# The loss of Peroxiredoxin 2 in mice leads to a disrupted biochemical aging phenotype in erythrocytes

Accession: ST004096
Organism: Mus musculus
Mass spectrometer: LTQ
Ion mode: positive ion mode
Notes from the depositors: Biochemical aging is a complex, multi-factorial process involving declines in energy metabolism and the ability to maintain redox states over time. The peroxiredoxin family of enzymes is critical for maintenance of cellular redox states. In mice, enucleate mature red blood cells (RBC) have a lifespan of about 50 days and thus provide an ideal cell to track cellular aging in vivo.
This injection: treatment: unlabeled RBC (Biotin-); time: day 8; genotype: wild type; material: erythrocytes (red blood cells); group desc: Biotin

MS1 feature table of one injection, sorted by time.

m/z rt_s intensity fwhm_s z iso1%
643.4 358 1.5e4 2 - -
253.2 358 1.3e4 2 - -
217.2 358 3.8e4 3 - -
383.4 358 3.4e4 13 - -
835.6 358 3.2e4 3 - -
148.3 358 2.6e4 11 - -
849.5 358 2.1e4 5 - -
373.4 358 1.8e4 1 - -
388.3 358 1.7e4 4 - -
316.2 358 1.6e4 2 - -
261.2 358 1.4e4 1 - -
348.0 358 1.3e4 5 - -
221.2 358 1.2e4 3 - -
328.2 358 1.2e4 3 - -
249.2 358 1.1e4 1 - -
338.4 359 9.0e4 2 1 29
830.8 359 2.5e4 2 - -
985.6 359 1.2e4 2 - -
718.5 359 3.8e4 3 - -
903.5 359 2.8e4 2 - -
792.7 359 2.6e4 8 - -
482.2 359 2.2e4 5 - -
820.1 360 7.9e4 4 - -
406.6 360 7.4e4 3 - -
817.5 360 4.8e4 9 - -
984.9 360 4.6e4 3 - -
568.3 360 2.7e4 1 - -
258.2 360 2.3e4 2 - -
753.7 360 2.2e4 3 - -
734.6 360 2.1e4 4 - -
837.7 360 9.0e4 3 - -
818.5 360 8.7e4 3 - -
820.9 360 7.1e4 2 - -
523.9 360 6.3e4 3 - -
839.3 360 4.8e4 3 1 37
823.3 360 4.1e4 3 - -
468.0 360 3.6e4 4 - -
635.4 360 3.5e4 2 - -
626.0 360 3.1e4 4 - -
621.6 361 7.4e4 2 - -
847.9 361 4.3e4 4 - -
792.5 361 4.3e4 3 - -
612.4 361 3.0e4 3 - -
844.5 361 2.2e4 5 - -
570.1 361 2.1e4 6 - -
579.5 361 2.1e4 3 - -
530.5 361 1.8e4 5 - -
772.4 361 1.7e4 2 - -
897.9 361 1.4e4 4 - -
407.7 361 9.4e4 5 - -
836.5 361 7.9e4 2 - -
831.6 361 5.9e4 2 - -
797.5 361 4.5e4 5 - -
705.4 361 3.7e4 5 - -
854.3 361 3.5e4 3 - -
611.5 361 3.5e4 2 - -
468.7 361 2.8e4 3 - -
791.8 361 2.7e4 3 - -
717.6 361 1.9e4 3 - -
689.5 361 1.7e4 2 - -
819.3 361 7.0e4 3 1 79
528.3 361 5.9e4 3 1 32
459.3 361 4.6e4 4 - -
730.5 361 4.2e4 2 - -
705.6 361 3.1e4 4 - -
604.2 361 2.9e4 5 - -
891.2 361 1.8e4 5 - -
752.4 361 1.7e4 4 - -
754.7 361 1.4e4 3 - -
496.9 362 4.7e4 4 - -
479.4 362 4.2e4 5 - -
517.2 362 3.0e4 3 - -
526.2 362 2.7e4 3 - -
858.0 362 2.3e4 3 - -
672.3 362 1.6e4 2 - -
849.9 362 1.6e4 4 - -
740.2 362 1.6e4 4 - -
361.4 362 1.5e4 4 - -
852.0 362 1.5e4 4 - -
255.3 362 1.4e4 2 - -
476.5 362 1.1e4 3 - -
758.0 362 8.1e4 2 - -
130.2 362 6.6e4 8 - -
494.3 362 5.6e4 3 - -
364.4 362 3.5e4 2 - -
427.3 362 2.8e4 3 - -
754.2 362 1.8e4 4 - -
134.1 362 1.1e4 4 - -
829.5 363 8.3e4 5 - -
512.2 363 7.3e4 2 1 40
362.1 363 2.2e4 2 - -
467.3 363 1.1e4 2 - -
999.2 363 2.0e4 2 - -
435.9 363 1.6e4 2 - -
329.3 363 2.0e4 5 - -
365.6 363 1.7e4 3 - -
363.2 363 1.4e4 2 - -
285.1 363 1.2e4 3 - -
118.2 363 1.1e4 2 - -
133.1 364 4.0e4 3 - -
208.3 364 2.9e4 3 - -
887.5 364 1.8e4 3 1 89
382.0 364 1.6e4 5 - -
475.3 364 1.4e4 3 - -
295.4 364 1.1e4 2 - -
129.1 364 4.0e4 8 - -
159.3 364 1.6e4 3 - -
702.0 364 1.4e4 2 - -
683.7 364 1.2e4 2 - -
695.3 364 1.1e4 2 - -
783.8 365 3.2e4 2 - -
844.1 365 2.4e4 4 - -
870.5 365 2.3e4 15 - -
251.1 365 2.0e4 2 - -
984.0 365 1.5e4 4 - -
326.2 365 1.4e4 3 - -
290.3 365 1.4e4 4 - -
844.4 365 2.9e4 7 - -
843.1 365 2.1e4 3 - -
459.2 365 2.1e4 2 - -
528.6 365 1.7e4 2 - -
389.5 365 1.7e4 4 - -
899.4 365 1.7e4 5 - -
380.2 365 1.6e4 2 - -
261.2 365 1.6e4 4 - -
414.4 365 1.6e4 2 - -
817.7 365 3.6e4 6 - -
322.3 365 2.4e4 3 - -
796.4 365 1.7e4 5 - -
744.3 366 7.2e4 6 - -
148.4 366 4.5e4 4 - -
423.4 366 2.7e4 4 - -
848.7 366 2.3e4 6 - -
436.6 366 2.2e4 2 - -
717.5 366 2.1e4 3 - -
837.3 366 1.8e4 5 - -
793.3 366 1.5e4 3 - -
320.1 366 1.4e4 4 - -
646.6 366 1.3e4 3 - -
452.3 366 1.2e4 4 - -
894.4 366 6.0e4 4 1 68
421.5 366 3.0e4 6 - -
851.4 366 3.0e4 6 - -
345.2 366 2.1e4 13 - -
840.7 366 2.1e4 2 - -
321.1 366 1.8e4 4 - -
782.7 366 1.7e4 3 - -
521.5 366 1.7e4 6 - -
776.3 366 1.6e4 2 - -
400.3 366 1.6e4 4 - -
728.5 366 1.4e4 3 - -
352.4 366 1.4e4 3 - -
529.7 366 1.3e4 4 - -
326.7 367 7.6e4 5 1 23
896.5 367 6.0e4 4 - -
300.2 367 3.0e4 4 - -
849.1 367 3.0e4 5 - -
428.4 367 1.8e4 3 - -
725.4 367 1.8e4 2 - -
328.7 367 9.1e4 4 - -
819.6 367 5.7e4 6 - -
852.3 367 3.5e4 5 - -
504.3 367 3.0e4 12 - -
334.8 367 2.7e4 11 - -
475.6 367 2.0e4 2 - -
162.3 367 1.8e4 4 - -
253.2 367 1.2e4 5 - -
811.7 368 7.8e4 3 1 79
738.3 368 7.4e4 4 - -
332.8 368 4.0e4 6 - -
332.0 368 3.7e4 7 - -
838.8 368 3.3e4 2 - -
338.3 368 2.8e4 5 - -
847.3 368 2.7e4 4 - -
874.2 368 2.5e4 3 - -
509.0 368 2.3e4 5 - -
403.3 368 2.2e4 15 - -
490.3 368 2.2e4 5 - -
546.3 368 2.2e4 3 - -
333.9 368 2.2e4 4 - -
232.1 368 2.1e4 5 - -
652.3 368 2.1e4 3 - -
387.4 368 2.0e4 7 - -
422.7 368 2.0e4 4 - -
289.0 368 1.9e4 2 - -
319.3 368 1.8e4 6 - -
242.2 368 1.5e4 2 - -
689.2 368 1.5e4 4 - -
277.2 368 1.2e4 6 - -
884.9 368 1.1e4 6 - -
330.8 368 5.8e4 6 - -
681.3 368 3.7e4 4 - -
337.1 368 3.2e4 5 - -
296.1 368 3.1e4 4 - -
220.1 368 2.9e4 7 - -
891.6 368 2.2e4 3 - -
921.6 368 1.6e4 6 - -
274.2 368 1.6e4 4 - -
726.6 368 1.5e4 2 - -
664.4 368 1.4e4 4 - -
